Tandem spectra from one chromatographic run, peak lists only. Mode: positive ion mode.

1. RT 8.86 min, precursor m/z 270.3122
85.101|10  100.075|7  148.084|9  152.044|7  211.114|6
229.003|5  230.222|6  270.315|100

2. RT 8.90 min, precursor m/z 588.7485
81.030|44  89.060|56  109.077|58  118.093|54  124.083|60
166.095|54  179.085|44  197.040|63  204.151|48  264.258|65
325.821|63  331.958|62  401.309|52  430.393|50  433.281|100
563.370|52  586.043|46  586.463|50

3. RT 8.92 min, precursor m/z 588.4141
81.031|100  89.052|66  100.073|64  107.082|59  117.088|75
161.125|84  186.119|68  229.147|66  324.819|59  363.910|70
393.206|86  479.088|59  529.164|66  585.099|59  585.354|70
586.058|66  586.407|57  586.476|86

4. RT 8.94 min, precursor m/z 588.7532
80.948|38  108.084|48  146.968|49  175.131|51  186.126|100
215.149|58  250.857|49  285.710|65  291.171|38  310.308|42
384.741|58  389.256|44  409.265|47  433.967|43  558.071|45
580.550|47  585.470|83  586.049|39

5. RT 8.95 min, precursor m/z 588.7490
99.079|100  117.054|48  117.094|76  160.113|46  166.125|49
177.116|68  179.119|54  186.122|51  224.094|51  254.053|68
255.155|70  349.287|79  355.043|57  493.489|49  564.362|48
568.939|56  585.418|75  586.049|59

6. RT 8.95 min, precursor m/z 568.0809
108.088|16  117.090|83  131.073|12  137.109|16  175.132|92
233.179|26  235.087|15  261.128|11  282.279|66  283.281|26
299.304|45  309.235|16  310.310|80  327.343|39  328.338|34
438.977|11  565.566|100  566.574|31

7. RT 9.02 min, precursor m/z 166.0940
82.026|1  83.061|1  84.045|2  84.061|1  108.042|2
110.085|2  124.085|39  125.083|4  138.123|1  148.091|1
149.074|1  149.092|1  150.061|2  166.097|100

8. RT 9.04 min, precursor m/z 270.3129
102.090|5  142.064|4  163.095|4  189.107|8  195.066|3
229.107|4  229.139|4  230.140|3  241.146|3  245.158|4
270.314|100

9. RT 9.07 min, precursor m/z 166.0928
83.061|7  84.046|7  123.078|3  124.085|71  125.061|4
125.082|1  148.086|1  149.067|2  150.062|2  166.096|100

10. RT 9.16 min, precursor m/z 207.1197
83.059|11  125.089|6  135.055|7  148.088|25  150.064|9
165.112|62  166.100|26  167.098|13  190.010|5  190.078|6
190.128|5  191.092|6  207.123|100

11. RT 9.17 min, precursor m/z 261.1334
126.061|51  132.102|54  137.044|62  148.087|62  202.072|76
205.122|59  217.104|100  229.148|65

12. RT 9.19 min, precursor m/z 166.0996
83.058|20  84.043|17  123.091|7  124.051|5  124.087|100
125.050|3  125.071|13  136.088|4  138.072|5  146.873|5
148.084|8  149.075|5  149.092|5

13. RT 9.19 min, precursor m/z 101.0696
100.038|4  100.073|15  100.819|6  101.069|100

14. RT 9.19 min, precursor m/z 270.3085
101.074|47  111.115|67  124.080|49  126.939|69  133.098|38
171.061|44  189.114|62  202.079|40  207.937|62  209.922|76
212.092|47  230.131|100  230.154|73  254.045|51  255.123|44
262.079|67

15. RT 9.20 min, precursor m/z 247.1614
107.085|7  114.941|6  124.086|100  125.091|5  126.065|3
126.162|3  148.078|3  165.086|6  165.110|6  176.093|3
200.858|7  247.162|31

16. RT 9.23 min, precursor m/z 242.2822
85.101|8  99.115|4  136.118|3  179.127|4  185.091|5
199.091|4  199.120|4  201.084|4  215.121|3  226.095|4
242.282|100

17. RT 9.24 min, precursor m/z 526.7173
90.972|6  133.083|5  187.033|7  190.900|100  191.170|6
191.898|11  192.903|14  208.911|11  210.085|9  249.198|11
291.272|6  358.993|7  370.030|9  431.232|6  446.709|7
464.354|6  523.587|9  524.602|11

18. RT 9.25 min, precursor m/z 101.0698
100.075|15  101.070|100  101.108|4  101.335|4

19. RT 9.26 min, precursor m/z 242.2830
80.944|3  85.099|4  140.082|2  242.281|100

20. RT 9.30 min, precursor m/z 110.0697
109.075|33  110.069|100

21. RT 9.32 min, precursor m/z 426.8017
90.974|80  145.022|55  165.090|100  166.998|49  168.037|51
182.892|49  186.121|65  239.238|65  253.085|55  260.892|55
283.151|94  303.821|90  354.334|53  364.174|45  367.180|53
371.146|80  424.367|65  425.224|98

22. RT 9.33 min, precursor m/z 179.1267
92.056|54  94.064|77  119.049|79  120.047|46  137.106|74
138.068|87  138.100|62  139.089|100  144.080|95  146.877|41
161.067|49

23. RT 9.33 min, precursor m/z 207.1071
83.084|11  84.045|11  102.050|8  124.081|13  125.067|9
148.083|32  150.063|26  161.093|8  164.114|12  165.114|100
166.100|29  167.079|11  177.109|11  190.114|7  190.904|7

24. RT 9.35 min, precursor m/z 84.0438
82.947|5  83.056|15  84.044|100

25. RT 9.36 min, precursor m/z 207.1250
80.947|5  83.062|11  119.082|7  121.102|5  124.086|4
125.065|5  148.085|26  149.062|8  149.086|5  150.067|17
165.112|89  165.212|4  166.070|9  166.097|20  205.082|6
207.122|100

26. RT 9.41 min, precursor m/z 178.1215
83.010|9  91.044|5  103.015|10  119.048|17  150.061|9
150.101|8  162.070|7  178.120|100

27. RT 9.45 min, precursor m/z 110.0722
83.060|5  110.070|100

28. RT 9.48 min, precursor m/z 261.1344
124.069|5  147.116|5  157.971|5  174.920|5  177.110|5
229.132|6  261.131|100

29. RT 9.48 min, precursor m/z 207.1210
83.061|16  94.066|10  114.066|6  123.123|7  124.090|9
125.090|5  148.087|14  149.070|8  149.976|3  150.065|7
163.040|4  163.064|7  164.146|5  165.112|54  166.058|4
166.093|14  207.123|100

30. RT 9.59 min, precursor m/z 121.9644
95.056|67  107.069|100  121.963|79

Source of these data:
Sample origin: Homo sapiens
Instrument: maXis
Study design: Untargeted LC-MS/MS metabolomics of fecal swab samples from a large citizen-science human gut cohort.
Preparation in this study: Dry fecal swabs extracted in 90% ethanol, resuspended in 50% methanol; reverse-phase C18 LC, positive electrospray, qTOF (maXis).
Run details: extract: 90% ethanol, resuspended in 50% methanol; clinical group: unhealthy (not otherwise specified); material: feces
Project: AmericanGut3K dataset
Tags: Fecal
MassIVE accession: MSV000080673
